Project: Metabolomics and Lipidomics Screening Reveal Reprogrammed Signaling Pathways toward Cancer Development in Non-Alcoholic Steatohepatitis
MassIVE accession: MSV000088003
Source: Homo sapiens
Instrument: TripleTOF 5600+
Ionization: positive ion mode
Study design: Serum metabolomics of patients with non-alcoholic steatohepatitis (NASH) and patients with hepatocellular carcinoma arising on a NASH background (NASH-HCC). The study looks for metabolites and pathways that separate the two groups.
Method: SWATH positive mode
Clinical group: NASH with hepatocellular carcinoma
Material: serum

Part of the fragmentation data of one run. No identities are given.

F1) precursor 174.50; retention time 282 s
m/z | 171.113 | 149.036 | 166.073 | 84.081 | 136.074 | 162.114 | 91.055 | 125.108 | 170.102 | 172.119 | 119.050 | 123.044 | 165.056 | 118.086 | 77.039 | 163.041 | 56.049 | 163.119 | 169.035 | 157.098 | 160.100 | 70.065 | 124.051 | 156.085 | 128.061 | 129.071 | 67.054 | 147.046 | 105.033 | 159.083 | 130.069 | 55.021 | 167.079 | 148.056 | 55.055 | 145.066
INTENSITY | 999 | 642 | 590 | 449 | 345 | 317 | 278 | 218 | 215 | 211 | 206 | 198 | 197 | 183 | 166 | 144 | 140 | 139 | 139 | 136 | 132 | 130 | 123 | 118 | 116 | 114 | 112 | 97 | 97 | 96 | 93 | 92 | 91 | 87 | 87 | 87

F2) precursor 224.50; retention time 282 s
m/z | 205.159 | 149.024 | 219.174 | 142.086 | 220.181 | 145.102 | 70.066 | 203.054 | 129.069 | 207.173 | 177.128 | 159.066 | 119.088 | 214.091 | 203.143 | 128.063 | 121.031 | 206.162 | 165.055 | 207.036 | 113.035 | 147.121 | 69.070 | 57.069 | 133.101 | 191.007 | 141.002 | 204.138 | 111.119 | 217.197 | 156.087 | 93.069 | 105.073 | 153.128 | 217.157 | 155.073
INTENSITY | 999 | 701 | 344 | 313 | 295 | 231 | 208 | 180 | 178 | 155 | 138 | 134 | 134 | 125 | 122 | 120 | 116 | 115 | 107 | 103 | 102 | 97 | 97 | 96 | 94 | 90 | 90 | 87 | 82 | 81 | 81 | 81 | 79 | 78 | 78 | 76

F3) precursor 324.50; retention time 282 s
m/z | 197.925 | 301.138 | 149.017 | 111.116 | 141.063 | 112.894 | 299.145 | 176.065 | 287.240 | 209.108 | 199.165 | 98.982 | 293.187 | 96.951 | 250.987 | 248.977 | 196.862 | 305.272 | 174.989 | 183.093 | 313.207 | 219.073 | 293.875 | 315.233 | 223.160 | 175.092 | 173.139 | 164.991 | 164.918 | 197.087 | 59.050 | 255.102 | 57.070 | 167.077 | 291.167 | 285.270
INTENSITY | 999 | 868 | 777 | 672 | 630 | 610 | 608 | 547 | 525 | 512 | 459 | 457 | 455 | 422 | 421 | 416 | 413 | 410 | 409 | 399 | 392 | 390 | 380 | 367 | 350 | 349 | 347 | 342 | 341 | 329 | 329 | 328 | 324 | 303 | 300 | 299

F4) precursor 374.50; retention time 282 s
m/z | 355.070 | 266.999 | 371.101 | 356.071 | 149.022 | 372.106 | 357.073 | 73.045 | 268.993 | 281.051 | 268.005 | 358.073 | 285.014 | 369.265 | 199.922 | 207.030 | 203.053 | 265.017 | 359.069 | 351.925 | 250.965 | 341.091 | 147.071 | 352.242 | 301.139 | 129.057 | 201.922 | 164.995 | 295.876 | 112.896 | 352.934 | 282.052 | 232.866 | 353.934 | 371.317 | 354.068
INTENSITY | 999 | 690 | 622 | 356 | 346 | 257 | 218 | 198 | 145 | 123 | 115 | 91 | 86 | 82 | 80 | 71 | 67 | 66 | 65 | 62 | 61 | 58 | 57 | 57 | 55 | 55 | 49 | 48 | 47 | 47 | 47 | 46 | 46 | 44 | 43 | 42

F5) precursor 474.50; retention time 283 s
m/z | 445.123 | 341.018 | 429.087 | 446.122 | 369.121 | 221.083 | 447.123 | 207.033 | 342.016 | 431.094 | 430.097 | 295.103 | 147.066 | 460.170 | 459.180 | 281.053 | 462.147 | 222.089 | 370.132 | 343.016 | 448.122 | 443.148 | 371.123 | 463.151 | 297.097 | 465.496 | 324.987 | 296.102 | 223.078 | 208.035 | 461.173 | 73.047 | 455.353 | 447.470 | 112.897 | 439.379
INTENSITY | 999 | 752 | 531 | 426 | 383 | 300 | 285 | 283 | 252 | 237 | 213 | 213 | 193 | 182 | 155 | 151 | 141 | 139 | 130 | 125 | 115 | 115 | 102 | 97 | 91 | 89 | 87 | 83 | 81 | 79 | 76 | 66 | 62 | 61 | 60 | 58

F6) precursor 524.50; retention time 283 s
m/z | 281.052 | 503.114 | 415.040 | 519.141 | 282.058 | 520.129 | 283.052 | 147.066 | 521.135 | 221.084 | 416.039 | 341.020 | 521.529 | 326.965 | 507.539 | 505.099 | 504.112 | 299.065 | 223.079 | 369.127 | 509.427 | 149.059 | 328.967 | 506.107 | 522.134 | 284.291 | 284.057 | 225.050 | 343.014 | 112.895 | 327.969 | 342.013 | 257.249 | 300.071 | 295.101 | 272.793
INTENSITY | 999 | 427 | 404 | 342 | 315 | 293 | 273 | 240 | 234 | 223 | 195 | 176 | 168 | 164 | 150 | 128 | 118 | 107 | 96 | 96 | 96 | 96 | 86 | 85 | 82 | 72 | 68 | 64 | 62 | 61 | 60 | 57 | 57 | 57 | 57 | 55

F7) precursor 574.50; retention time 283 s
m/z | 355.070 | 436.898 | 112.894 | 535.586 | 348.964 | 221.080 | 222.083 | 551.505 | 223.082 | 306.740 | 296.109 | 166.940 | 562.433 | 561.208 | 535.416 | 224.089 | 423.361 | 114.890 | 392.930 | 355.293 | 322.889 | 565.461 | 570.253 | 553.514 | 522.854 | 286.758 | 504.838 | 270.782 | 260.171 | 453.383 | 196.867 | 449.363 | 448.668 | 383.318 | 209.018 | 359.935
INTENSITY | 999 | 824 | 658 | 611 | 573 | 556 | 524 | 517 | 495 | 460 | 452 | 428 | 416 | 415 | 406 | 397 | 361 | 356 | 348 | 330 | 315 | 315 | 314 | 309 | 301 | 297 | 295 | 289 | 283 | 280 | 279 | 279 | 279 | 257 | 253 | 249

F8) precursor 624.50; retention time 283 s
m/z | 610.185 | 355.069 | 611.190 | 612.185 | 356.069 | 281.054 | 613.181 | 221.083 | 357.066 | 266.997 | 400.993 | 615.158 | 282.051 | 613.558 | 358.070 | 607.216 | 313.265 | 283.050 | 207.031 | 614.585 | 606.581 | 579.551 | 112.895 | 489.057 | 371.098 | 222.083 | 578.138 | 268.996 | 223.078 | 504.854 | 417.021 | 267.994 | 617.485 | 295.101 | 354.772 | 402.987
INTENSITY | 999 | 795 | 457 | 327 | 228 | 228 | 202 | 193 | 167 | 106 | 105 | 105 | 88 | 84 | 83 | 75 | 69 | 69 | 68 | 67 | 66 | 65 | 63 | 60 | 58 | 58 | 57 | 56 | 55 | 53 | 52 | 44 | 42 | 41 | 36 | 34

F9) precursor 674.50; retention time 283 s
m/z | 341.016 | 429.092 | 355.067 | 221.088 | 431.092 | 112.895 | 281.050 | 430.094 | 342.016 | 343.025 | 147.064 | 267.000 | 207.039 | 114.893 | 315.949 | 663.453 | 660.815 | 304.742 | 467.389 | 466.805 | 222.084 | 653.578 | 357.075 | 285.007 | 180.967 | 383.368 | 208.019 | 85.103 | 328.773 | 164.993 | 165.128 | 552.490 | 551.514 | 125.133 | 212.843 | 464.824
INTENSITY | 999 | 744 | 608 | 534 | 510 | 443 | 380 | 372 | 332 | 315 | 252 | 247 | 245 | 224 | 200 | 194 | 193 | 164 | 162 | 162 | 155 | 144 | 142 | 128 | 126 | 110 | 108 | 105 | 102 | 97 | 97 | 88 | 88 | 84 | 82 | 81

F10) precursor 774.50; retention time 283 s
m/z | 759.209 | 758.221 | 760.216 | 761.228 | 281.047 | 112.894 | 759.740 | 114.888 | 764.637 | 768.660 | 772.650 | 341.028 | 758.068 | 467.388 | 503.125 | 282.050 | 415.036 | 299.049 | 452.671 | 452.809 | 762.183 | 768.559 | 750.593 | 654.481 | 640.524 | 520.615 | 514.665 | 355.063 | 447.825 | 446.111 | 242.020 | 207.030 | 344.993 | 759.278 | 754.642 | 744.604
INTENSITY | 999 | 938 | 551 | 429 | 373 | 300 | 284 | 223 | 203 | 185 | 163 | 163 | 162 | 159 | 150 | 137 | 136 | 127 | 125 | 125 | 123 | 122 | 121 | 113 | 112 | 101 | 100 | 97 | 93 | 93 | 91 | 85 | 82 | 81 | 81 | 80

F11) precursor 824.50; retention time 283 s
m/z | 577.500 | 696.476 | 355.066 | 808.702 | 112.894 | 769.699 | 579.537 | 605.554 | 552.550 | 812.413 | 812.566 | 810.659 | 429.093 | 723.830 | 690.633 | 486.652 | 809.835 | 766.575 | 616.510 | 267.998 | 434.699 | 114.890 | 180.974 | 718.506 | 170.857 | 594.545 | 580.551 | 282.049 | 240.842
INTENSITY | 999 | 960 | 881 | 591 | 586 | 577 | 567 | 512 | 489 | 448 | 444 | 444 | 430 | 420 | 410 | 344 | 296 | 288 | 258 | 255 | 217 | 167 | 140 | 139 | 136 | 127 | 125 | 87 | 81

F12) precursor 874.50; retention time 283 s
m/z | 852.802 | 112.896 | 853.844 | 551.507 | 850.802 | 579.527 | 871.685 | 696.509 | 605.546 | 862.740 | 851.771 | 552.512 | 872.340 | 872.499 | 863.836 | 812.570 | 744.543 | 580.527 | 870.527 | 866.448 | 864.850 | 861.940 | 859.553 | 854.823 | 852.282 | 826.579 | 820.702 | 784.467 | 439.334 | 649.649 | 114.892 | 621.545 | 593.512 | 575.506 | 180.970 | 870.356
INTENSITY | 999 | 643 | 601 | 563 | 529 | 495 | 405 | 359 | 337 | 333 | 331 | 320 | 268 | 268 | 266 | 258 | 247 | 218 | 201 | 200 | 200 | 200 | 199 | 199 | 198 | 195 | 195 | 190 | 190 | 173 | 171 | 170 | 166 | 163 | 152 | 134
